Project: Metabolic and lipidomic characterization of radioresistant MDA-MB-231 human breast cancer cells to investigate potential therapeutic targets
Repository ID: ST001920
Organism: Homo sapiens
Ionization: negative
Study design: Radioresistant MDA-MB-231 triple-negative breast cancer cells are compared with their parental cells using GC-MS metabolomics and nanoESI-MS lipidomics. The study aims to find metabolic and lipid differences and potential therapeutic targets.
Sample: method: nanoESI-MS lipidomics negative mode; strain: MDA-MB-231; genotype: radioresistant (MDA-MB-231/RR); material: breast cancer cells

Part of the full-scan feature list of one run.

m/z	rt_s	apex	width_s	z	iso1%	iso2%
776.7	24	3.3e3	4	-	-	-
836.2	24	2.7e3	1	-	-	-
1039.3	24	2.6e3	7	-	-	-
759.3	24	4.8e3	6	-	-	-
761.0	24	4.8e3	1	-	-	-
744.7	24	3.5e3	5	-	-	-
1059.9	24	2.9e3	3	-	-	-
790.5	24	5.8e3	4	-	-	-
595.9	24	5.2e3	4	-	-	-
819.5	24	4.8e3	9	-	-	-
835.6	24	4.8e3	5	-	-	-
1068.7	24	3.1e3	6	1	80	-
549.3	24	2.8e3	5	-	-	-
887.8	24	6.1e3	4	-	-	-
606.4	24	4.5e3	5	-	-	-
635.1	24	3.6e3	4	-	-	-
510.2	24	3.5e3	10	-	-	-
837.5	24	2.7e3	7	-	-	-
804.8	24	2.7e3	2	-	-	-
1111.7	24	2.6e3	2	-	-	-
818.4	24	5.5e3	8	-	-	-
598.2	24	4.8e3	12	-	-	-
618.0	24	3.2e3	11	-	-	-
624.3	24	2.7e3	4	-	-	-
612.5	25	5.4e3	1	-	-	-
607.4	25	4.6e3	1	-	-	-
758.1	25	4.5e3	6	-	-	-
560.4	25	4.4e3	3	-	-	-
762.3	25	4.0e3	13	1	60	-
534.4	25	3.9e3	1	-	-	-
833.6	25	3.7e3	9	-	-	-
721.6	25	3.7e3	6	-	-	-
599.9	25	3.4e3	6	-	-	-
534.0	25	3.0e3	6	-	-	-
836.4	25	4.4e3	4	-	-	-
632.3	25	3.9e3	10	-	-	-
1068.0	25	3.7e3	2	-	-	-
591.2	25	3.6e3	12	-	-	-
639.9	25	3.3e3	6	-	-	-
1040.4	25	3.2e3	4	-	-	-
804.6	25	3.1e3	5	-	-	-
1043.4	25	2.9e3	7	-	-	-
1086.3	25	2.6e3	3	-	-	-
533.0	25	2.8e3	9	-	-	-
566.7	25	5.0e3	3	-	-	-
805.4	25	4.4e3	7	-	-	-
539.4	25	4.1e3	1	-	-	-
1092.6	25	3.3e3	1	-	-	-
864.5	25	3.0e3	1	-	-	-
581.8	25	2.9e3	3	-	-	-
748.6	25	6.0e3	2	-	-	-
590.1	25	4.6e3	10	-	-	-
580.2	25	4.4e3	8	-	-	-
511.0	25	4.3e3	2	-	-	-
540.2	25	3.6e3	3	-	-	-
776.5	25	3.6e3	8	-	-	-
596.9	25	3.0e3	4	-	-	-
642.2	25	2.9e3	5	-	-	-
859.6	25	2.7e3	6	-	-	-
831.9	25	2.6e3	1	-	-	-
766.3	25	2.6e3	5	-	-	-
1030.6	25	2.5e3	6	-	-	-
844.3	25	2.5e3	5	1	64	-
606.9	25	6.2e3	6	-	-	-
592.2	25	5.5e3	11	-	-	-
614.4	25	5.2e3	5	-	-	-
789.9	25	4.9e3	4	-	-	-
579.2	25	3.2e3	6	-	-	-
720.7	25	3.0e3	3	-	-	-
720.6	25	2.7e3	5	-	-	-
614.1	25	4.6e3	10	-	-	-
569.2	25	3.6e3	4	-	-	-
861.6	25	3.6e3	7	-	-	-
1088.6	25	3.0e3	4	-	-	-
1085.5	25	2.8e3	6	-	-	-
511.1	26	4.4e3	7	1	36	-
1062.2	26	3.8e3	5	-	-	-
508.9	26	3.7e3	1	-	-	-
634.3	26	3.1e3	3	-	-	-
1097.8	26	2.8e3	1	-	-	-
1038.2	26	2.7e3	1	1	104	-
558.5	26	5.7e3	5	-	-	-
818.6	26	4.4e3	1	-	-	-
580.3	26	4.3e3	1	-	-	-
749.5	26	3.5e3	6	-	-	-
744.6	26	3.4e3	7	-	-	-
593.2	26	3.3e3	10	-	-	-
577.1	26	3.2e3	6	-	-	-
1038.5	26	3.0e3	9	-	-	-
1087.1	26	2.9e3	15	-	-	-
1064.4	26	2.8e3	8	-	-	-
534.5	26	6.2e3	3	-	-	-
556.8	26	4.8e3	5	-	-	-
809.7	26	4.1e3	7	-	-	-
783.6	26	4.0e3	5	-	-	-
1065.5	26	3.0e3	3	-	-	-
783.1	26	2.9e3	4	-	-	-
844.5	26	2.8e3	12	-	-	-
865.5	26	2.8e3	10	-	-	-
716.5	26	2.7e3	7	-	-	-
